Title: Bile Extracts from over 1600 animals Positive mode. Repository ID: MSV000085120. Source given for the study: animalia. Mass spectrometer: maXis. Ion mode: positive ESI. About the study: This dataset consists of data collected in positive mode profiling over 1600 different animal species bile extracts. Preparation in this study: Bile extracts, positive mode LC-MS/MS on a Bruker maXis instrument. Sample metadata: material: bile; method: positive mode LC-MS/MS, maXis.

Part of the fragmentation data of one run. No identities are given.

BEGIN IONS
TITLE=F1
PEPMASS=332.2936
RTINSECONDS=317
100.1159 11
105.0736 4
107.0503 6
121.0677 19
121.1061 4
131.0901 5
135.0842 12
135.1180 4
136.0882 4
148.0889 5
149.0418 3
149.0987 86
150.1024 11
163.1136 81
164.1173 6
177.1275 25
178.1358 3
191.1472 9
233.1316 4
233.1906 100
234.1882 22
332.2924 4
END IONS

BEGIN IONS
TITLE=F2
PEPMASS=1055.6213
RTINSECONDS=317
401.3399 68
402.3436 34
403.3461 6
423.3187 8
424.3289 4
441.3330 90
442.3347 26
459.3423 100
460.3477 30
461.3539 5
481.2970 36
482.2961 18
483.2990 12
499.3054 5
517.3183 7
518.3267 5
519.3137 4
521.2885 27
522.2916 7
539.3000 61
540.3041 16
541.2977 6
END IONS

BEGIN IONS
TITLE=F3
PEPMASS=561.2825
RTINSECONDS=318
95.0843 3
119.0851 2
142.9405 27
144.9377 4
148.0007 5
149.1058 2
149.1354 2
184.0792 3
198.0666 2
229.1551 2
253.2044 2
282.1433 2
284.2513 2
365.3275 2
401.3433 2
423.3148 2
463.3246 2
464.2280 2
506.3266 2
543.2704 2
559.2760 3
561.2816 100
END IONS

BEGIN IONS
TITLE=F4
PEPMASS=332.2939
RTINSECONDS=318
100.0999 5
100.1178 18
121.0699 16
123.0861 4
131.0839 5
135.0833 16
137.0636 5
148.0916 6
149.0995 100
149.1386 4
150.0993 5
161.1359 5
162.0995 4
163.1155 41
164.1199 6
177.1284 40
178.1289 7
191.1394 5
233.1912 79
234.1906 17
235.1928 6
332.2899 7
END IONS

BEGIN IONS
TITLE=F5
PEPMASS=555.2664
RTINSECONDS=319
184.0785 3
215.1804 3
239.1842 2
354.1468 3
423.3053 2
439.2878 2
441.2856 4
441.3297 5
457.2856 6
459.3263 8
459.3477 9
475.3268 7
504.3093 5
507.2413 2
519.2379 13
520.2532 5
537.2525 23
538.2634 8
539.2557 5
543.2640 4
553.2487 3
555.2637 100
END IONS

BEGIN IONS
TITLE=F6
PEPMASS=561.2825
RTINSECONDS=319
95.0960 2
123.0700 2
142.9014 3
142.9403 26
147.1223 2
147.9936 2
168.0621 2
184.0733 2
201.1572 2
205.1068 2
205.1584 2
229.1903 3
283.2420 2
441.2831 2
463.3100 2
505.3203 2
506.3185 2
526.3029 3
527.2855 2
559.1943 2
559.2651 5
561.2811 100
END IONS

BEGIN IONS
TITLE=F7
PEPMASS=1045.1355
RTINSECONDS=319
399.3104 5
401.3387 76
402.3441 22
403.3461 7
441.3323 8
459.3452 7
479.2833 5
481.2993 100
482.2992 19
483.2869 10
497.2955 5
499.2802 12
500.3051 5
517.2653 8
517.3203 34
518.3051 7
521.2938 6
522.2866 6
532.3295 8
534.3336 6
539.3005 27
540.2776 10
END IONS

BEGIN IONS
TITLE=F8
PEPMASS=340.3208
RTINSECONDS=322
95.0655 9
95.0933 16
97.1012 7
108.0714 5
121.1111 8
123.1253 5
133.0956 5
139.0991 5
151.1515 6
175.1465 6
176.1066 5
240.2340 5
270.2351 8
276.1821 6
304.2835 7
304.3095 5
313.1687 5
322.3075 100
323.1964 5
323.3119 30
338.2755 14
340.3195 94
END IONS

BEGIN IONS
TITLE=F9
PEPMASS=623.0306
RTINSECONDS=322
125.9958 5
269.9362 6
289.9410 7
329.9563 4
331.9565 12
333.9519 5
351.9619 14
352.9412 4
393.9705 22
395.9673 6
413.9757 15
415.9696 13
455.9883 23
457.9827 6
475.9937 24
477.9878 42
478.9846 7
540.0045 97
541.0052 12
558.0168 27
559.0212 6
623.0320 100
END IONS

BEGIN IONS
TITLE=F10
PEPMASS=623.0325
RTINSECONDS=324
204.9769 5
287.9486 5
289.9454 8
290.9304 5
291.9352 5
331.9551 11
333.9486 5
351.9606 9
353.9547 5
373.9623 5
393.9701 21
413.9762 16
415.9747 14
455.9890 17
457.9819 8
475.9921 21
477.9912 36
540.0060 100
541.0110 12
558.0163 30
559.0158 5
623.0321 87
END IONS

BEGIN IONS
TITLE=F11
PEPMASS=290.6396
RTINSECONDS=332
104.1091 41
125.0086 13
131.0009 12
149.0161 10
154.0231 7
163.0205 9
167.0266 10
181.0255 15
184.0746 100
190.9665 8
195.0343 9
198.9766 7
216.9714 18
228.9788 18
234.9911 11
240.1022 12
244.0346 15
246.9937 8
251.9937 7
258.0426 10
281.1022 7
288.2642 27
END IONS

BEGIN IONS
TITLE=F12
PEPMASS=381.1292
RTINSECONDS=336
149.0589 8
152.0757 8
184.0763 15
198.0244 7
208.1264 5
235.1185 5
239.1260 6
319.2710 8
322.2417 8
381.1284 100
END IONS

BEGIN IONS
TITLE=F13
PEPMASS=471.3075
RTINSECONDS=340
105.1081 5
109.0966 3
127.0950 3
158.1009 3
164.1556 4
184.0724 18
184.2179 3
185.0782 4
200.0950 3
201.1526 4
315.2336 3
337.1016 5
361.2066 5
377.2861 3
425.1859 3
453.2809 10
454.3020 6
469.3398 4
471.3044 100
END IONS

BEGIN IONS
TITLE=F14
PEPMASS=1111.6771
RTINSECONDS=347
104.1103 34
184.0733 46
507.2508 6
518.3255 9
526.3210 4
531.2421 14
532.2472 4
542.3226 7
544.3376 79
545.3413 24
546.3515 4
550.3184 7
566.3256 9
567.3245 3
568.3395 100
569.3431 31
570.2886 4
570.3409 5
590.3235 35
591.2557 4
591.3244 10
1111.6742 8
END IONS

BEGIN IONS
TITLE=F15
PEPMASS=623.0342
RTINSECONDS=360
269.9419 7
289.9414 10
290.9285 9
291.9413 7
292.9225 5
331.9516 12
351.9661 8
352.9492 6
373.9618 5
393.9711 19
413.9772 20
415.9700 19
455.9875 23
457.9887 6
475.9947 31
477.9883 40
478.9889 6
540.0040 95
541.0012 14
558.0139 37
559.0143 6
623.0312 100
END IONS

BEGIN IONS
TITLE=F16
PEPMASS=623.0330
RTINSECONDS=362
184.0767 5
269.9392 5
289.9466 7
291.9411 6
331.9570 18
333.9459 5
351.9615 12
353.9499 6
373.9676 6
393.9721 25
411.9842 5
413.9766 13
415.9708 18
455.9820 21
457.9825 5
475.9975 28
477.9916 41
478.9882 9
540.0066 96
541.0068 15
558.0125 31
623.0320 100
END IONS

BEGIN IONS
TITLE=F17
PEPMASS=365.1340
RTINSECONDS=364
104.0996 5
126.0276 6
135.1175 9
184.0433 6
184.0719 7
195.0466 7
216.9849 7
225.1567 6
333.2592 5
365.1311 100
END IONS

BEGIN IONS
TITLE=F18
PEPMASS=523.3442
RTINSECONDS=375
97.1019 3
104.1114 17
111.1190 7
119.0848 3
148.0072 4
167.9787 4
173.0245 6
184.0745 100
185.0762 5
258.1050 4
339.2878 11
486.2684 4
END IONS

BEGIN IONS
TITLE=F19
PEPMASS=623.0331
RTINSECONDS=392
125.9903 5
184.0734 13
204.9759 5
269.9351 5
289.9443 6
292.9315 4
331.9488 13
351.9589 10
393.9720 19
413.9797 13
415.9676 18
416.9612 6
455.9894 26
457.9868 8
475.9928 23
477.9915 33
478.9869 6
540.0065 100
541.0101 12
558.0135 31
559.0096 5
623.0338 96
END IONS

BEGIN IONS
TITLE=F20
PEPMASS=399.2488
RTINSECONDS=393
124.9555 55
175.9906 56
184.0730 88
253.0431 100
387.1143 57
397.3098 55
END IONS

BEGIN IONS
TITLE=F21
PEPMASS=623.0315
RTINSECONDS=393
125.9951 5
184.0724 7
269.9370 8
289.9419 9
329.9585 6
331.9537 11
351.9628 9
353.9521 9
373.9577 6
393.9672 24
395.9563 6
411.9820 5
413.9730 12
415.9721 15
455.9859 21
457.9781 10
475.9941 20
477.9860 34
540.0047 100
541.0119 12
558.0187 32
623.0294 81
END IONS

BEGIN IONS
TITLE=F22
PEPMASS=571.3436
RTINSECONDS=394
98.9953 3
104.1157 6
124.9620 3
184.0738 16
367.3172 4
371.1508 4
395.3087 100
396.3146 25
397.3055 9
465.0567 3
465.1943 3
465.2358 13
466.2339 6
483.1923 4
483.2370 8
484.2435 4
513.2770 6
514.3138 4
515.2988 3
571.3473 29
END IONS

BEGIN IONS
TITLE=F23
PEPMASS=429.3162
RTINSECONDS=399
117.0719 4
147.0990 4
161.1039 3
184.0751 8
240.0476 3
278.1993 4
371.1582 11
394.2636 4
429.3117 100
END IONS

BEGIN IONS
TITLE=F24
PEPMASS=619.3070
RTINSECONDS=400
287.9519 4
289.9423 6
291.9379 4
331.9533 9
351.9581 10
352.9459 4
393.9672 17
413.9718 9
415.9719 11
416.9610 5
455.9812 12
457.9688 7
475.9938 18
477.9922 29
478.9773 4
499.3542 7
539.9220 8
540.0049 76
541.0059 9
557.9352 6
558.0166 27
619.3095 100
END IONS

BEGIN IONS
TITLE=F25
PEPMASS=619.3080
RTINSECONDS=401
184.0725 5
289.9409 6
290.9286 6
331.9202 4
331.9581 7
351.9612 7
353.9542 5
373.9573 5
391.9790 4
393.9669 15
395.9659 5
413.9769 14
415.9759 11
455.9855 15
457.9844 7
475.9929 24
477.9863 28
499.3559 11
540.0052 84
541.0095 6
558.0167 34
619.3086 100
END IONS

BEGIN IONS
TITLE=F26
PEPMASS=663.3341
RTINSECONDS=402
139.0475 1
184.0755 15
204.9843 1
227.0185 1
288.1481 1
322.2766 1
332.9570 1
351.2521 1
365.1342 2
366.1279 1
377.2242 1
421.2350 1
434.2136 2
504.1971 1
540.0199 1
543.3805 7
544.3775 2
545.3746 1
583.3920 1
621.9575 1
622.0217 2
663.3392 100
END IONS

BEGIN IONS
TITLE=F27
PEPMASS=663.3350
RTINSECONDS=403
184.0760 12
212.0878 1
231.1070 1
234.1693 1
311.0021 1
333.1963 1
338.1414 1
339.2853 1
351.2615 1
365.1301 3
530.3849 1
543.3864 7
544.3488 1
544.3915 3
621.9651 1
622.0267 8
623.3425 1
663.3357 100
END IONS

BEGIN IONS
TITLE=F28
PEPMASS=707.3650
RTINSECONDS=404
184.0761 41
185.0715 3
186.0767 2
198.9727 2
203.1286 1
311.1949 1
358.2563 2
365.1254 2
371.1271 1
392.3210 1
449.2003 1
494.8072 1
544.2646 1
587.3430 1
587.4231 5
608.4492 2
707.3614 100
END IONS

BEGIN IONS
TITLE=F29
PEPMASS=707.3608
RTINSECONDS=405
98.1032 2
115.0746 2
125.0012 2
184.0753 53
185.0783 5
186.0782 3
357.1574 2
365.1518 2
367.2763 2
372.2414 2
392.3051 2
587.3878 3
705.5005 2
707.3605 100
END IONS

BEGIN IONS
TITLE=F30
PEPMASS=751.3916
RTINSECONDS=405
117.0733 3
142.0244 3
184.0782 46
185.0763 9
254.1152 3
280.0689 3
327.2050 5
347.1848 4
351.2507 3
371.1740 3
425.2645 10
426.2595 3
437.1877 3
443.2853 3
489.1543 3
631.4202 3
650.4527 4
751.3857 100
END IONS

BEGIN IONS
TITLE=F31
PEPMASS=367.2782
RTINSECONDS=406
107.0851 6
109.1109 5
115.0620 5
117.0746 5
149.1342 7
159.1183 5
182.1068 5
187.1527 5
214.1275 5
225.1670 4
259.1303 4
351.3157 5
365.1003 11
365.1324 10
367.2786 100
END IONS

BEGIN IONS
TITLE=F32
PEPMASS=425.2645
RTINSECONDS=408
95.0896 3
149.0190 3
167.0189 6
173.1342 4
179.1158 3
182.1211 4
320.2782 3
323.9095 3
343.6884 4
363.2070 3
367.1825 4
391.3324 5
423.3732 3
425.2625 100
END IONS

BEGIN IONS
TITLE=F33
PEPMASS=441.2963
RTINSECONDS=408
107.0914 4
122.1109 4
184.0753 14
371.1715 5
441.2977 100
END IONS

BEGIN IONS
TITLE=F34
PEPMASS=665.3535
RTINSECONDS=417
109.1055 3
150.1367 3
184.0722 13
189.0128 5
199.1203 2
261.1086 3
271.0869 5
325.2575 2
337.1006 4
337.2632 2
341.1680 3
347.1970 6
353.1542 5
383.1802 3
385.1734 2
386.1863 2
523.4230 2
527.1334 2
622.0355 12
623.0328 4
663.3411 6
665.3510 100
END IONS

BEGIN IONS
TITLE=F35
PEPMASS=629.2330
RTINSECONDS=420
110.0818 4
120.9768 4
163.0744 8
184.0834 7
189.0222 10
261.1088 100
262.1120 6
287.0882 11
290.1612 4
299.1854 4
301.1321 9
325.2084 4
325.2414 4
347.1869 4
394.2676 4
409.0459 10
409.1255 46
410.1296 23
507.1962 19
508.1563 4
508.1999 10
629.2349 94
END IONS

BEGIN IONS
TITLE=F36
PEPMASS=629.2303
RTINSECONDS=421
176.0463 4
184.0773 4
189.0152 5
243.1009 5
261.1105 100
262.1023 12
287.0844 10
299.1499 4
299.1935 9
301.1389 5
327.2298 5
328.2109 3
366.2450 4
385.1688 5
409.1238 63
410.1257 17
411.1330 5
449.1581 4
507.1532 7
507.2019 24
508.2068 10
629.2355 81
END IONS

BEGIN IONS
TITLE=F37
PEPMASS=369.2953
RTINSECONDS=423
115.0825 3
129.0748 3
185.0577 3
231.1769 5
292.1029 4
300.0777 3
303.0096 4
327.2380 3
329.1953 3
369.2964 100
END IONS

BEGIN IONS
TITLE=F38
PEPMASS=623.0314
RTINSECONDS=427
184.0734 13
287.9448 4
289.9424 7
291.9307 8
329.9502 6
331.9530 10
351.9572 8
353.9569 9
391.9738 5
393.9715 20
395.9612 5
413.9774 16
415.9669 11
455.9847 19
457.9822 7
475.9977 27
477.9884 41
478.9872 4
540.0050 100
541.0058 14
558.0170 23
623.0328 93
END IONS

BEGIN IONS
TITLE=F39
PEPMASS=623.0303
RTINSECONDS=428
125.9941 5
184.0755 7
289.9463 9
291.9354 7
329.9560 5
331.9582 10
333.9477 5
351.9575 10
353.9492 6
373.9638 7
393.9699 20
413.9775 17
415.9733 17
455.9877 17
457.9744 5
475.9913 22
477.9863 33
478.9907 5
540.0067 100
541.0117 10
558.0134 32
623.0335 79
END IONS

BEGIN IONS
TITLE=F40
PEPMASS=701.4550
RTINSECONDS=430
184.0751 100
349.2078 11
350.2165 3
373.2105 52
374.2115 11
END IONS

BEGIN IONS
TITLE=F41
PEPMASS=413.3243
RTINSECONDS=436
112.0472 4
184.0720 10
411.1072 4
413.3245 100
END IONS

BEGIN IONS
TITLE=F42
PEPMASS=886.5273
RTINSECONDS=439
184.0727 35
204.0898 3
270.9141 3
295.1863 4
349.2099 6
369.3002 4
399.1845 4
403.2383 8
488.2720 4
527.2955 3
681.4951 3
703.3110 6
703.4513 100
704.3244 5
704.4557 38
705.4566 11
706.4335 4
827.2150 3
827.3899 9
827.4487 16
828.4440 15
886.5364 14
END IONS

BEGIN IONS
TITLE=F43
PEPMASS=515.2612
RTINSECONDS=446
104.0905 4
123.1243 4
142.9379 18
164.1110 4
184.0513 10
184.0735 15
199.1434 4
205.0438 4
218.1119 4
239.2120 5
254.0029 4
256.2604 6
283.2634 7
312.2965 5
319.2224 5
337.2202 4
395.3075 14
435.3116 3
463.2710 4
503.3468 4
515.2598 100
END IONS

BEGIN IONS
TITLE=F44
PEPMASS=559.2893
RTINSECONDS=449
111.0838 1
137.1203 1
142.9408 4
148.0955 1
184.0364 1
184.0755 2
189.1333 1
193.0541 1
193.1100 1
301.2101 14
302.2091 4
391.2621 2
435.3078 1
439.3376 9
440.3503 2
479.2949 2
479.3392 3
480.3208 1
514.4006 1
515.4466 1
559.2889 100
END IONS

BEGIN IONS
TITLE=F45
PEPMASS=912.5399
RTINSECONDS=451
146.9867 4
184.0700 8
729.3405 7
729.4714 100
730.4771 43
731.4791 14
853.4641 26
854.4585 8
855.4745 4
912.5359 16
END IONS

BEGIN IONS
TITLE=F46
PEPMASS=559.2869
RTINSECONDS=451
131.0099 4
142.9443 5
193.1104 5
265.0883 3
301.2101 14
399.1879 5
439.3069 6
439.3433 4
440.3344 6
479.3343 7
480.3454 4
515.4337 9
557.5179 4
559.2890 100
END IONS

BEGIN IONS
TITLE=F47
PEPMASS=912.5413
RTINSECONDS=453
184.0751 10
277.1790 3
729.3046 5
729.4702 100
730.3292 4
730.4735 46
731.4816 14
853.4560 29
854.4577 18
855.4576 3
912.5484 15
END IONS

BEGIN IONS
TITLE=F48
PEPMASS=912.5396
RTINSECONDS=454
184.0732 7
327.2252 4
729.4691 100
730.4730 47
731.4723 15
853.4607 25
854.4689 14
855.4651 4
912.5414 15
END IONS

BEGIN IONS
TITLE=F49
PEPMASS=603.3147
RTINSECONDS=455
104.1082 3
104.8730 2
146.9659 2
149.0845 1
184.0744 7
193.1112 1
232.0485 2
239.0856 1
339.1876 3
339.2222 9
340.2121 2
357.2180 3
395.2486 2
413.9183 2
483.2791 2
483.3658 9
484.3592 2
523.3512 2
543.3371 4
544.2849 3
544.3426 3
603.3124 100
END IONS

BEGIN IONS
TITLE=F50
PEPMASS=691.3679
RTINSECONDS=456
104.1139 2
184.0757 68
185.0447 2
185.0764 5
327.2250 5
571.4182 5
691.3679 100
END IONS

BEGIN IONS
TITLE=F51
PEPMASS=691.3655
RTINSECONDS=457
184.0762 100
185.0779 6
327.2206 3
571.4123 5
691.3664 100
END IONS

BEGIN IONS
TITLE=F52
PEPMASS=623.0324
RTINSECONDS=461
289.9472 10
290.9245 6
291.9389 6
309.9502 7
329.9600 5
331.9475 10
351.9545 7
373.9617 5
393.9695 25
413.9770 16
415.9785 17
455.9886 21
457.9604 8
457.9895 8
475.9944 28
477.9886 44
478.9774 7
540.0026 100
541.0061 13
557.9377 6
558.0197 31
623.0320 97
END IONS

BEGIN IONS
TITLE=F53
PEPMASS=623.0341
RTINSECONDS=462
269.9342 6
287.9516 6
289.9455 11
331.9558 13
333.9424 6
351.9628 15
353.9556 6
373.9596 10
393.9743 19
395.9775 7
413.9734 13
415.9749 12
416.9294 5
455.9840 20
457.9887 5
475.9938 24
477.9862 38
478.9853 6
540.0051 92
541.0089 11
558.0196 32
623.0332 100
END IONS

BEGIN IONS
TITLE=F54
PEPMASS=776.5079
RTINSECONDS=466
98.9925 4
132.9862 4
135.0042 6
157.1038 5
179.1145 5
184.0141 5
184.0744 100
185.0761 11
200.9500 4
277.1755 24
278.1722 7
278.1945 6
292.2791 4
295.1426 4
295.1999 6
298.2697 8
391.2778 4
533.4621 4
589.4415 12
590.4280 5
635.4892 6
635.5164 6
END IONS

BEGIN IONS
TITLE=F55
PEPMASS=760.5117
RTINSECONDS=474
137.0596 11
137.1371 4
138.0577 5
184.0760 100
185.0779 4
203.1817 5
221.1923 5
226.9557 6
231.1737 7
249.1891 8
252.8874 4
266.2889 5
277.1796 42
278.1806 11
279.2696 9
295.1555 5
295.1926 12
296.1923 7
351.2236 17
352.2290 5
393.3190 4
397.2640 8
END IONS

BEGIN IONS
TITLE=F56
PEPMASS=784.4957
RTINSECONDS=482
129.0632 3
131.0882 11
135.1183 3
143.0853 3
145.1004 5
159.1162 5
173.1347 4
183.1129 3
184.0735 100
185.0690 7
201.1611 6
209.1799 3
277.1750 10
351.2086 3
359.2254 7
359.2595 12
360.2583 4
643.4662 19
644.4539 7
697.5082 3
END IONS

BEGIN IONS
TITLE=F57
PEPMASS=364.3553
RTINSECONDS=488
97.1060 8
100.0742 7
107.0886 6
109.1056 9
111.0831 8
114.0959 9
121.1023 6
125.1011 10
125.1326 4
135.1136 13
139.1154 7
149.1346 10
153.1339 4
156.1469 4
163.1470 4
240.2718 7
247.2442 8
265.2378 9
266.2525 4
282.2844 20
283.2802 9
364.3531 100
END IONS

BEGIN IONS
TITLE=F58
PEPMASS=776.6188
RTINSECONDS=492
184.0740 10
301.1393 9
386.3373 12
413.2637 100
414.2664 25
415.2704 4
END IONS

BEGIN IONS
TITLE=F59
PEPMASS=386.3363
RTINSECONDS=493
95.0942 6
100.1140 8
111.1242 5
121.1042 8
149.0236 9
154.1299 6
168.1385 5
173.1328 5
184.0749 5
224.2108 7
247.2541 5
271.2417 13
289.2544 12
384.3437 5
386.3330 100
END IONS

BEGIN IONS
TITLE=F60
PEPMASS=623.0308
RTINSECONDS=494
269.9339 7
289.9399 7
329.9517 8
331.9194 7
331.9514 12
351.9594 13
353.9587 7
393.9676 25
411.9832 7
413.9781 14
415.9750 23
455.9868 18
457.9857 9
475.9913 21
477.9127 7
477.9836 40
478.9965 8
539.8931 7
540.0097 100
541.0080 10
558.0176 31
623.0332 65
END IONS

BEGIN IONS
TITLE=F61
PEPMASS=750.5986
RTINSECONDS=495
189.0158 4
301.1401 14
302.1447 3
386.3359 3
413.2636 100
414.2688 32
END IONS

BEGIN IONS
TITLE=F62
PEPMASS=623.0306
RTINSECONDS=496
287.9437 6
289.9494 7
311.9456 6
312.3261 18
331.9531 21
333.9526 6
351.9627 11
353.9546 8
393.9681 26
394.9664 6
395.9640 7
413.9754 16
415.9720 12
455.9916 9
457.9891 10
475.9910 18
477.9913 30
478.9899 10
540.0048 100
541.0015 10
558.0173 40
623.0320 67
END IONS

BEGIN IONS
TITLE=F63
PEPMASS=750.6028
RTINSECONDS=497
184.0769 6
189.0136 5
301.1407 13
413.2640 100
414.2676 29
415.2660 4
END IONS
